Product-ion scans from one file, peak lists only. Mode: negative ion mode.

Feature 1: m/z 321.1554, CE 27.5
mz|Int.
59.0125|999

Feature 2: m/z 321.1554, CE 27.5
mz|Int.
321.1555|999
159.1018|66
141.0913|181
119.0339|254
113.0232|203
101.0233|447
95.0126|45
89.0232|539
85.0282|125
72.9918|71
71.0125|570
59.0125|966

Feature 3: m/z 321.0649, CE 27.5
mz|Int.
321.0649|420
241.1079|99
123.0807|79
96.9589|999
59.0125|219

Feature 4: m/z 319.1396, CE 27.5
mz|Int.
319.1396|999
157.0860|32
139.0754|188
119.0338|146
113.0233|166
101.0232|277
96.9589|81
95.0125|40
89.0232|359
85.0283|92
72.9917|38
71.0125|390
59.0125|660
58.0046|28

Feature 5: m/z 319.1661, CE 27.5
mz|Int.
319.1659|999
275.1760|67
233.1654|410
171.1129|611
164.0707|679
154.0864|113
153.1023|42
147.0441|284
129.1022|802
91.0539|82
72.0078|56
59.0125|58
58.0285|87

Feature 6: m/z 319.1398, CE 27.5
mz|Int.
319.1397|999
157.0860|670
139.0753|53
119.0340|62
113.0233|66
111.0804|196
101.0232|123
89.0232|144
85.0283|49
71.0126|212
59.0125|331

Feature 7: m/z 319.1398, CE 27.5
mz|Int.
319.1397|999
157.0860|670
139.0753|53
119.0340|62
113.0233|66
111.0804|196
101.0232|123
89.0232|144
85.0283|49
71.0126|212
59.0125|331

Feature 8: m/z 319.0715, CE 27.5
mz|Int.
319.0716|652
283.0956|51
275.0830|126
261.1130|349
218.1260|40
217.1227|999
175.0759|60
173.1327|156
163.0756|47
111.0441|179
83.0488|43
70.0765|88
58.0284|58

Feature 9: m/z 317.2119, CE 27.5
mz|Int.
317.2118|999
69.6318|12

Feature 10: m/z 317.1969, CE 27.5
mz|Int.
317.1968|640
299.1868|41
137.0961|63
109.0648|108
101.0596|85
99.0802|44
96.9589|56
83.0490|65
59.0125|999

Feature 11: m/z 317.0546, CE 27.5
mz|Int.
317.0545|999
225.0070|125
164.9855|86
152.9854|48
148.9905|46
134.9750|34
122.9748|26
106.9799|25
94.9796|118
80.9639|559
79.9561|71
78.9846|49
71.0126|59

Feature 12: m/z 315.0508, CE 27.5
mz|Int.
315.0508|565
301.0307|68
300.0272|999
271.0246|44
243.0294|40
151.0027|85
148.0156|55
107.0125|40

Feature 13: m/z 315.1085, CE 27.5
mz|Int.
164.9943|60
153.0548|999
153.0184|111
123.0440|543
109.0284|147

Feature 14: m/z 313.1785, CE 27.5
mz|Int.
313.1784|999
311.1629|23
298.1539|9
295.1678|20
293.1514|9
283.1325|10
246.1950|20
245.1906|223
243.1741|22
227.1799|22
217.1587|25
209.0790|14
207.0997|79
193.0835|9
185.0069|13
175.0734|11
147.0802|18
139.1114|15
121.1012|79
119.0857|9
93.0699|9
93.0335|19
59.0124|17
57.0332|13

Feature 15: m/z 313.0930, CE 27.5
mz|Int.
161.0446|71
151.0393|87
113.0234|59
107.0491|999
101.0233|73
85.0283|74
73.0283|45
71.0125|144

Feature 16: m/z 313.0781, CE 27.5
mz|Int.
93.0001|305
91.0208|999
74.9895|171
59.0126|101

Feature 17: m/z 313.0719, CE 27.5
mz|Int.
313.0717|138
225.0552|72
181.0651|45
121.0284|999

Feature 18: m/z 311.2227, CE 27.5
mz|Int.
311.2225|999
293.2122|24
281.2115|46
263.2012|162
213.1488|250
211.1333|266
196.1423|27
195.1383|512
183.1382|122
97.0646|132
59.0125|43

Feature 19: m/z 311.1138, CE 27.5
mz|Int.
101.0233|40
96.9588|68
71.0125|53
59.0125|999

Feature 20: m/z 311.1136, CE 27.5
mz|Int.
149.0080|40
135.0444|41
111.0438|44
101.0232|46
96.9587|55
71.0126|53
59.0125|999

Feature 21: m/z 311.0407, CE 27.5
mz|Int.
207.8505|45
187.1165|40
179.0343|497
149.0081|999
135.0441|604
87.0074|173
72.9917|132
71.9710|45
71.0123|59
65.9442|48
59.0124|159

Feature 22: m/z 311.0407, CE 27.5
mz|Int.
207.8505|45
187.1165|40
179.0343|497
149.0081|999
135.0441|604
87.0074|173
72.9917|132
71.9710|45
71.0123|59
65.9442|48
59.0124|159

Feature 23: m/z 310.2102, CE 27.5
mz|Int.
310.2106|349
293.2055|56
292.1998|999
252.1680|70
212.1371|225
211.1332|227
198.1212|47
195.1376|41
172.1051|151
171.1019|188
138.0992|83
137.0959|104
112.0835|42
111.0801|55
97.0644|54
59.0124|145
57.0331|41

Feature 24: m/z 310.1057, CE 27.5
mz|Int.
310.1056|746
278.1117|82
277.1081|999
276.0989|45
266.1445|48
255.2552|49
250.1207|115
249.1112|64
245.0832|42
233.1185|330
231.1017|50
215.1068|319
191.1067|51
189.1284|83
187.1120|127
179.0704|51
175.0762|60
169.1012|104
149.0601|86
147.0803|47
135.0806|71
135.0438|53
123.0438|63
121.0447|41
111.0441|52
109.0279|60
105.0700|88
96.9591|51
95.0490|62
83.0490|101
59.0125|41
57.0331|100

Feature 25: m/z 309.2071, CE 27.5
mz|Int.
209.1177|47
183.1382|460
165.1277|999
111.0804|103
97.0647|119
96.9589|208
83.0490|47

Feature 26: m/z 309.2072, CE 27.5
mz|Int.
309.2071|579
292.1994|45
291.1965|772
273.1862|72
247.2066|42
213.1131|88
211.1334|54
201.1122|76
197.1183|142
185.1175|228
183.1019|65
172.1060|40
171.1018|999
167.1068|70
137.0963|342
125.0962|74
119.0856|169
111.0806|62
69.0332|50
59.0125|58

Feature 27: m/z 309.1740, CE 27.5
mz|Int.
309.1739|999
96.9588|835
79.9560|87

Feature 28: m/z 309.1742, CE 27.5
mz|Int.
309.1741|999
96.9589|918
79.9561|96

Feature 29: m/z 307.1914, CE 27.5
mz|Int.
307.1911|567
290.1836|61
289.1807|999
271.1694|59
245.1907|447
225.1126|85
209.1176|272
207.1020|79
191.1433|170
185.1176|197
181.1225|48
163.1120|154
137.0961|108
125.0959|136
123.0803|59
123.0439|96
97.0648|73
97.0282|61
83.0125|47
81.0333|47
59.0124|105
57.0331|51

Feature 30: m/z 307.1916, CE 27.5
mz|Int.
307.1915|539
290.1845|78
289.1811|999
271.1704|46
245.1907|420
225.1128|110
209.1178|350
207.1027|119
191.1435|180
185.1175|231
163.1119|188
137.0959|132
135.0805|43
125.0963|168
123.0804|53
123.0445|96
97.0648|113
97.0284|65
95.0489|45
83.0490|42
83.0127|58
81.0334|47
59.0125|83
57.0331|53

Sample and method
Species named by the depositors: Taraxacum mongolicum
MS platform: Q Exactive
Title: Reference metabolome of Taraxacum mongolicum, several tissues, redundant spectra removed
